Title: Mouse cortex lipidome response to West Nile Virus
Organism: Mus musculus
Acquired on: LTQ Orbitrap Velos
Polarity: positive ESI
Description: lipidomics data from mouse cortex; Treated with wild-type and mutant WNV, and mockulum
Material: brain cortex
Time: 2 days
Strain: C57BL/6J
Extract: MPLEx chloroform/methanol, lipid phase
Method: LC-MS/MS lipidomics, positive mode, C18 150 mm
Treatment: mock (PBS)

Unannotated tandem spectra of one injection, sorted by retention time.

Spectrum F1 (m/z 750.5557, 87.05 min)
{361.3307 : 301, 364.3804 : 339, 365.2219 : 163, 366.1769 : 357, 386.2845 : 229, 387.3191 : 187, 390.3286 : 680, 443.4242 : 121, 575.6219 : 115, 607.3030 : 133, 609.4584 : 999, 627.4144 : 111, 650.6365 : 123, 651.5273 : 327, 652.7252 : 489, 663.5231 : 116, 665.5664 : 123, 689.6281 : 181, 690.6331 : 280, 691.7007 : 121, 705.6053 : 113, 706.3856 : 142, 707.6968 : 686, 718.5342 : 111, 731.6354 : 148, 732.5767 : 918, 733.7778 : 209, 741.0424 : 166}

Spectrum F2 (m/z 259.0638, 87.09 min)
{90.1025 : 204, 128.0679 : 118, 135.0119 : 171, 141.0102 : 96, 149.1004 : 110, 156.9536 : 286, 159.0992 : 117, 170.8665 : 67, 173.0671 : 131, 174.0769 : 67, 175.1434 : 239, 177.1093 : 89, 185.1030 : 49, 199.1682 : 125, 202.1667 : 59, 207.1938 : 35, 213.0901 : 284, 214.9077 : 57, 217.0435 : 544, 227.1080 : 187, 230.2701 : 123, 231.1420 : 268, 240.9375 : 999, 242.0948 : 402, 256.1266 : 164}

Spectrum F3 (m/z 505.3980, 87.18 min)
{123.1459 : 66, 255.2666 : 65, 283.1295 : 80, 285.1864 : 80, 311.3009 : 63, 319.3513 : 69, 351.2730 : 73, 372.2696 : 82, 385.4307 : 61, 387.2693 : 62, 391.2019 : 108, 405.3002 : 62, 407.3036 : 94, 417.3712 : 137, 420.2117 : 101, 428.3850 : 98, 431.3189 : 159, 437.1164 : 89, 445.3722 : 624, 447.1831 : 385, 457.4463 : 79, 459.4655 : 74, 461.4602 : 82, 462.2750 : 102, 469.3689 : 112, 478.4312 : 83, 487.3723 : 999, 488.2514 : 337}

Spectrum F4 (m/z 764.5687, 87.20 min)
{184.0104 : 40, 184.9969 : 23, 579.5787 : 32, 623.5487 : 999, 624.4884 : 38, 704.4568 : 28, 705.8152 : 39, 706.8541 : 55, 721.6293 : 20, 746.7878 : 51, 747.6287 : 39}

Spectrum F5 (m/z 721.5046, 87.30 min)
{171.1558 : 127, 184.0144 : 260, 367.1581 : 119, 375.3789 : 133, 403.4976 : 126, 439.3447 : 131, 464.3283 : 362, 515.5474 : 320, 517.3752 : 156, 531.2869 : 141, 549.4653 : 129, 575.6842 : 131, 578.2742 : 276, 580.6241 : 153, 587.7063 : 248, 623.5697 : 338, 633.5697 : 321, 636.1916 : 423, 647.4897 : 205, 660.5887 : 239, 661.4993 : 521, 662.5753 : 140, 663.6167 : 138, 681.7756 : 328, 685.4014 : 220, 686.3949 : 134, 690.2096 : 151, 703.5586 : 999}

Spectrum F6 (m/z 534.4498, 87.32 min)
{197.1282 : 55, 205.1859 : 47, 265.1180 : 47, 303.0620 : 62, 351.1871 : 66, 371.0558 : 45, 403.6591 : 52, 420.3996 : 61, 421.3728 : 46, 428.1180 : 44, 432.5061 : 48, 446.3889 : 70, 449.1745 : 111, 450.0181 : 47, 452.0734 : 51, 474.0975 : 366, 475.0921 : 64, 476.3257 : 117, 477.3268 : 51, 488.4485 : 47, 489.3299 : 86, 490.3942 : 47, 499.3503 : 46, 504.2071 : 61, 516.4265 : 503, 517.4702 : 215, 528.7646 : 51, 534.4429 : 999}

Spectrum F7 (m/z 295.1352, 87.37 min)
{85.0191 : 29, 123.0549 : 80, 135.0722 : 32, 137.1208 : 45, 149.0807 : 113, 151.0455 : 43, 165.0546 : 47, 166.9925 : 42, 169.0984 : 28, 177.1595 : 34, 179.0756 : 62, 181.0946 : 124, 183.1910 : 28, 193.1017 : 64, 197.1462 : 33, 207.1052 : 200, 217.1794 : 48, 221.1996 : 82, 223.1709 : 40, 231.1237 : 57, 233.1986 : 39, 235.0598 : 225, 237.0494 : 161, 249.1263 : 197, 259.1829 : 153, 267.1728 : 83, 277.1550 : 999, 278.2516 : 162}

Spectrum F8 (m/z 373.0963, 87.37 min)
{104.9921 : 37, 111.0443 : 44, 149.0441 : 25, 187.0956 : 51, 189.8806 : 24, 228.9008 : 241, 229.9050 : 35, 231.0288 : 25, 256.9487 : 207, 268.9929 : 20, 270.9733 : 24, 273.9753 : 999, 274.9589 : 154, 283.0471 : 26, 283.2623 : 82, 284.2657 : 31, 285.0091 : 108, 286.0080 : 43, 287.0061 : 330, 291.9857 : 44, 297.9754 : 173, 301.0586 : 35, 315.0016 : 277, 316.0144 : 48, 357.0684 : 50}

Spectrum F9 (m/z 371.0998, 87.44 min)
{116.9678 : 23, 149.0446 : 37, 195.0356 : 109, 261.0347 : 36, 266.9985 : 70, 268.9778 : 50, 281.0508 : 35, 285.0089 : 999, 299.0602 : 50, 355.0690 : 516}

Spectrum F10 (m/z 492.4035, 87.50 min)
{269.2025 : 38, 270.3006 : 129, 305.1631 : 28, 330.2616 : 33, 345.2069 : 23, 347.2803 : 39, 355.2712 : 23, 374.2433 : 49, 376.4271 : 32, 378.2895 : 32, 388.4555 : 52, 403.2110 : 40, 404.3765 : 86, 406.1150 : 24, 407.1063 : 145, 408.1412 : 26, 410.1420 : 32, 418.4317 : 35, 431.3523 : 45, 432.2542 : 170, 434.1992 : 68, 447.2857 : 999, 448.3298 : 100, 450.4894 : 30, 465.1718 : 37, 469.7024 : 25, 474.3615 : 498, 475.4035 : 100}

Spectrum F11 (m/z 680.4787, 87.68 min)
{311.2282 : 137, 354.2731 : 171, 380.3147 : 129, 394.1412 : 197, 395.1902 : 126, 425.1821 : 149, 453.3337 : 147, 469.9809 : 137, 480.2856 : 210, 486.1725 : 180, 492.0608 : 171, 506.5139 : 203, 516.1693 : 211, 525.6589 : 123, 560.7027 : 128, 567.3898 : 177, 595.4056 : 595, 620.5409 : 185, 622.5538 : 120, 624.4731 : 354, 629.0544 : 207, 636.1893 : 367, 638.0986 : 241, 644.1979 : 424, 653.9791 : 141, 660.9222 : 156, 662.4516 : 999, 663.5021 : 757}

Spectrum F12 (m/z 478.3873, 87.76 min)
{265.1113 : 134, 281.1974 : 96, 305.1819 : 90, 334.1071 : 89, 359.1775 : 110, 361.0893 : 277, 365.9491 : 89, 367.1946 : 93, 371.3531 : 117, 387.9667 : 103, 390.4645 : 129, 391.3076 : 143, 392.9434 : 296, 394.9494 : 98, 396.1180 : 145, 397.4254 : 252, 404.2591 : 141, 415.2797 : 110, 418.3699 : 271, 419.6913 : 296, 420.4305 : 93, 432.3282 : 99, 433.4438 : 171, 442.4789 : 133, 443.3967 : 185, 450.9743 : 112, 460.5333 : 999, 461.4807 : 736}
